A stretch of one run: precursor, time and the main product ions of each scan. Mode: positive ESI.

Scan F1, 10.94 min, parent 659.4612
120.9677 : 50; 147.0826 : 48; 185.1026 : 46; 212.1498 : 50; 234.0255 : 49; 249.2065 : 45; 321.2293 : 45; 328.9314 : 46
332.9960 : 48; 341.1999 : 52; 365.1395 : 61; 376.1312 : 63; 417.0766 : 52; 465.7867 : 46; 479.1152 : 47; 625.0194 : 54
657.5012 : 70; 659.4612 : 999

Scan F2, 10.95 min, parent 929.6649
99.0805 : 263; 117.0913 : 486; 157.1195 : 340; 175.1317 : 580; 186.1232 : 999; 206.1448 : 272; 233.1729 : 532; 313.1943 : 288
371.2402 : 279; 389.2498 : 582; 447.2916 : 400; 505.3353 : 693; 621.4190 : 728; 679.4583 : 819; 735.4815 : 338; 737.4980 : 612
738.4981 : 347; 795.5454 : 472

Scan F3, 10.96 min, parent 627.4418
115.0749 : 454; 117.0906 : 316; 157.1068 : 356; 175.1352 : 424; 371.2341 : 311; 389.2510 : 999; 409.2676 : 404; 438.7878 : 359
445.2738 : 424; 447.2903 : 578; 449.2892 : 339; 467.3146 : 442; 496.3228 : 517; 505.3353 : 442; 563.3771 : 447; 621.4175 : 660
624.0305 : 828; 625.0333 : 316

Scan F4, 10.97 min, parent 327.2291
100.9571 : 82; 115.9653 : 80; 192.8702 : 90; 194.8693 : 109; 202.8663 : 83; 210.8848 : 181; 212.8728 : 91; 215.8894 : 172
216.8870 : 79; 220.8695 : 93; 233.8999 : 124; 235.8918 : 131; 238.8800 : 81; 240.8755 : 129; 243.8817 : 91; 261.8941 : 125
325.2133 : 120; 327.2275 : 999

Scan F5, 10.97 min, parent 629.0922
233.0716 : 78; 247.0484 : 73; 327.2285 : 92; 331.2081 : 78; 380.2457 : 121; 389.2523 : 221; 409.2614 : 84; 438.2741 : 68
438.7838 : 123; 447.2903 : 194; 467.3024 : 139; 467.8028 : 91; 505.3381 : 99; 563.3741 : 69; 564.3749 : 84; 612.4093 : 82
621.4148 : 105; 629.0920 : 999

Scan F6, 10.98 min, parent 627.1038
81.0691 : 402; 186.1251 : 632; 313.1981 : 335; 351.2221 : 417; 380.2443 : 310; 389.2498 : 999; 438.2892 : 501; 447.2925 : 486
448.2916 : 424; 467.3030 : 444; 496.3259 : 369; 505.3342 : 414; 525.3461 : 312; 563.3754 : 672; 583.8923 : 357; 621.4184 : 424
624.0342 : 992; 624.3718 : 407

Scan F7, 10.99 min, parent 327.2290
115.9639 : 184; 126.9685 : 95; 192.8732 : 185; 210.8822 : 117; 211.8923 : 96; 212.8778 : 100; 215.8895 : 286; 217.8844 : 219
220.8692 : 189; 222.8626 : 159; 230.8646 : 105; 233.8991 : 393; 235.8981 : 100; 238.8822 : 308; 243.8835 : 237; 261.8927 : 95
325.2124 : 251; 327.2279 : 999

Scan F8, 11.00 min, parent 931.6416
115.0749 : 34; 117.0889 : 32; 157.1040 : 38; 175.1322 : 57; 186.1227 : 47; 233.1730 : 40; 313.1940 : 33; 389.2465 : 50
447.2916 : 72; 505.3342 : 36; 563.3742 : 44; 621.4150 : 55; 622.4123 : 39; 679.4567 : 56; 737.5024 : 57; 795.5502 : 47
911.6141 : 47; 931.6407 : 999

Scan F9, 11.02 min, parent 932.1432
99.0803 : 51; 115.0764 : 36; 117.0921 : 49; 175.1330 : 38; 186.1229 : 55; 244.1660 : 43; 389.2502 : 35; 447.2921 : 78
505.3362 : 65; 563.3787 : 62; 621.4135 : 78; 622.4170 : 45; 679.4568 : 57; 680.4574 : 45; 737.4976 : 65; 738.4999 : 46
795.5413 : 49; 932.1443 : 999

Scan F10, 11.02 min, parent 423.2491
145.0169 : 372; 146.9825 : 359; 156.9820 : 581; 158.9948 : 564; 169.0297 : 435; 170.9950 : 466; 172.9890 : 393; 173.0082 : 397
174.9868 : 898; 175.9982 : 581; 184.9837 : 425; 185.0102 : 999; 187.0315 : 393; 189.0047 : 821; 191.0010 : 411; 221.0528 : 366
359.2083 : 515; 421.2323 : 432

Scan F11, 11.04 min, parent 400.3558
115.9627 : 291; 118.9674 : 128; 133.0658 : 104; 145.9974 : 108; 177.0493 : 101; 204.9721 : 146; 205.0176 : 102; 210.0747 : 108
243.9449 : 105; 246.9431 : 112; 254.9279 : 116; 287.9494 : 122; 311.9486 : 106; 357.2118 : 119; 373.9619 : 115; 375.9603 : 152
395.9565 : 104; 400.3577 : 999

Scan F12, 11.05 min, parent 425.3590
146.9981 : 187; 158.9969 : 414; 167.0349 : 215; 173.0067 : 248; 174.9910 : 293; 175.0041 : 179; 176.9854 : 195; 177.0039 : 175
181.0512 : 224; 184.9884 : 175; 185.0114 : 242; 186.9836 : 200; 189.0059 : 190; 199.0016 : 195; 213.0787 : 235; 217.0343 : 169
341.1943 : 256; 425.3585 : 999

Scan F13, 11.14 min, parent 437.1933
141.0303 : 144; 143.0154 : 122; 173.0167 : 130; 174.9897 : 128; 186.9815 : 128; 189.0140 : 150; 190.0107 : 126; 201.0130 : 140
215.9902 : 138; 217.0373 : 249; 230.8919 : 150; 259.0897 : 126; 272.0785 : 132; 313.1642 : 241; 361.1638 : 132; 407.1825 : 140
415.7221 : 126; 437.1935 : 999

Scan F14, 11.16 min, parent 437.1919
116.9699 : 119; 120.0795 : 104; 140.0712 : 107; 172.0258 : 102; 173.0125 : 160; 173.9815 : 110; 174.9897 : 188; 187.0023 : 102
211.0814 : 104; 216.0194 : 101; 242.2860 : 102; 244.0683 : 99; 245.1004 : 99; 301.7134 : 101; 303.1218 : 126; 428.9155 : 105
435.3284 : 107; 437.1940 : 999

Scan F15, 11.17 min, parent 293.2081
115.9639 : 999; 116.9679 : 251; 117.9598 : 748; 119.9549 : 105; 120.0882 : 146; 131.0011 : 119; 133.9747 : 153; 134.0237 : 102
135.9747 : 105; 140.9996 : 107; 154.9773 : 116; 172.0910 : 109; 173.0912 : 126; 211.9440 : 160; 221.1090 : 109; 229.9581 : 136
249.9696 : 105; 254.2733 : 105

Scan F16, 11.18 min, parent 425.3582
131.0023 : 198; 139.9993 : 134; 153.0233 : 205; 157.0128 : 191; 160.9868 : 139; 173.0145 : 239; 174.9916 : 214; 176.9918 : 139
184.9833 : 239; 185.0125 : 270; 189.0062 : 403; 191.0023 : 234; 199.0018 : 287; 199.0289 : 213; 200.0055 : 140; 213.0121 : 156
341.1994 : 207; 425.3579 : 999

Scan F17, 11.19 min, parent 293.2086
76.9405 : 114; 91.0540 : 92; 115.9635 : 999; 116.9692 : 194; 117.9603 : 580; 118.9670 : 105; 119.9554 : 136; 133.9743 : 276
135.9702 : 263; 153.1022 : 85; 161.1369 : 81; 177.0944 : 81; 211.9430 : 89; 213.9415 : 190; 223.1503 : 94; 229.9554 : 144
231.9624 : 165; 237.0885 : 94

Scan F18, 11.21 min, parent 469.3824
100.9563 : 75; 101.0722 : 96; 115.0730 : 76; 133.0018 : 96; 140.9879 : 74; 155.1455 : 90; 157.0129 : 74; 170.9657 : 111
170.9951 : 78; 188.0786 : 75; 189.0047 : 73; 207.1034 : 78; 213.0373 : 103; 233.0870 : 73; 287.1677 : 109; 361.2078 : 93
401.1285 : 74; 469.3835 : 999

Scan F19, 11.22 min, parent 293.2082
74.8951 : 100; 98.9611 : 82; 99.0778 : 104; 115.9642 : 999; 116.9786 : 102; 117.0710 : 145; 117.9592 : 645; 119.9552 : 205
126.9739 : 92; 132.0750 : 103; 133.9736 : 121; 134.0986 : 91; 211.9460 : 94; 229.9585 : 121; 231.9507 : 80; 276.1396 : 90
277.1197 : 83; 291.2647 : 104

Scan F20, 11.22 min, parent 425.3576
116.9695 : 187; 156.9790 : 182; 157.0154 : 223; 167.0370 : 190; 170.9969 : 200; 173.0096 : 373; 174.9908 : 397; 181.0562 : 189
185.0106 : 257; 186.9858 : 171; 187.0261 : 181; 191.0215 : 205; 201.0268 : 190; 203.0232 : 229; 209.0879 : 187; 227.0591 : 272
241.0718 : 304; 425.3595 : 999

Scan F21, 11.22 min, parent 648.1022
178.9722 : 122; 343.2288 : 145; 380.2460 : 144; 389.2434 : 155; 409.2642 : 268; 409.7612 : 136; 438.2881 : 166; 447.2942 : 173
467.3053 : 202; 487.3207 : 148; 505.3327 : 278; 561.3532 : 161; 563.3705 : 158; 606.0829 : 123; 619.4019 : 136; 638.8458 : 126
645.4905 : 268; 648.1044 : 999

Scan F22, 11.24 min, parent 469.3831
149.1389 : 66; 165.0206 : 64; 172.9946 : 97; 185.0054 : 89; 187.0025 : 82; 189.0080 : 88; 200.9963 : 108; 205.0121 : 75
209.0892 : 61; 216.0429 : 82; 233.0293 : 62; 235.1003 : 70; 241.0749 : 100; 301.2077 : 75; 302.2214 : 76; 321.0305 : 66
339.1797 : 62; 469.3854 : 999

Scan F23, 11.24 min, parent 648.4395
117.0902 : 131; 186.1263 : 105; 232.1078 : 81; 327.2287 : 142; 409.2628 : 166; 438.2847 : 93; 447.2995 : 169; 467.3083 : 90
496.3288 : 135; 505.3284 : 157; 506.3373 : 104; 553.3622 : 86; 563.3735 : 109; 621.4136 : 123; 622.4150 : 84; 645.4871 : 107
646.4869 : 87; 648.4390 : 999

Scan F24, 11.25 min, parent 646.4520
101.0722 : 512; 117.0890 : 602; 175.1269 : 644; 186.1291 : 770; 283.1222 : 590; 313.2010 : 505; 321.2372 : 999; 351.2285 : 824
378.2276 : 469; 389.2482 : 849; 409.2724 : 542; 438.2938 : 620; 447.2955 : 505; 468.8224 : 794; 505.3297 : 716; 525.8477 : 710
563.3768 : 915; 643.4481 : 512

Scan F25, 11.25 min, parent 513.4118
93.0795 : 95; 106.0705 : 89; 154.0876 : 103; 157.1026 : 88; 215.1352 : 88; 233.1204 : 89; 256.2625 : 313; 257.2630 : 97
283.2622 : 270; 299.2025 : 95; 337.1842 : 96; 337.8123 : 93; 343.2193 : 119; 345.1929 : 123; 391.1983 : 91; 443.1437 : 88
511.2774 : 103; 513.4105 : 999

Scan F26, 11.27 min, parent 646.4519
117.0943 : 450; 314.1972 : 336; 331.2115 : 353; 371.2344 : 340; 380.2487 : 649; 389.2520 : 813; 409.2651 : 366; 437.2687 : 440
438.2903 : 633; 438.7831 : 523; 439.2938 : 330; 447.2866 : 999; 467.8104 : 376; 505.3338 : 529; 525.3491 : 536; 563.3746 : 460
564.3745 : 330; 621.4109 : 326

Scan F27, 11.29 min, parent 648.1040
117.0908 : 108; 157.1205 : 72; 331.2089 : 61; 342.7221 : 58; 380.2423 : 87; 389.2539 : 81; 429.2803 : 65; 438.2856 : 79
447.2915 : 129; 448.2884 : 72; 467.3099 : 108; 496.3245 : 92; 505.3334 : 68; 506.3374 : 59; 525.8522 : 84; 563.3745 : 86
621.4193 : 67; 648.1057 : 999

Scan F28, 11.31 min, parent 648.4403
115.0746 : 44; 117.0907 : 47; 302.2085 : 41; 371.2419 : 58; 380.2444 : 49; 389.2503 : 116; 409.2625 : 42; 438.2863 : 130
438.7871 : 45; 447.2951 : 93; 487.3305 : 48; 496.3290 : 57; 505.3338 : 69; 545.3564 : 52; 563.3782 : 45; 564.3817 : 58
583.3828 : 48; 648.4395 : 999

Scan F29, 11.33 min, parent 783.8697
99.0798 : 145; 186.1238 : 181; 233.1762 : 104; 313.1995 : 114; 389.2480 : 135; 409.2589 : 146; 438.2864 : 205; 447.2877 : 138
467.3037 : 173; 495.3339 : 111; 496.3251 : 125; 497.3365 : 113; 525.3553 : 211; 563.3784 : 140; 564.3752 : 159; 641.4274 : 108
738.4971 : 125; 783.8707 : 999

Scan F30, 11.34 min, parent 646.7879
117.0947 : 652; 157.1027 : 462; 186.1208 : 477; 215.1423 : 452; 331.2045 : 507; 371.2411 : 447; 380.2451 : 487; 389.2461 : 749
409.2639 : 422; 429.2773 : 500; 438.2877 : 999; 438.7877 : 497; 439.2830 : 415; 447.2923 : 992; 505.3367 : 592; 525.3447 : 497
563.3781 : 674; 621.4214 : 509

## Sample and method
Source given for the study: environmental samples
Instrument: maXis
Preparation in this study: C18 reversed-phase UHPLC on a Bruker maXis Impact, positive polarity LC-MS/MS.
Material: bacterial isolate
Setting: cave
Project: Cave Bacteria Metabolic Profiling
MassIVE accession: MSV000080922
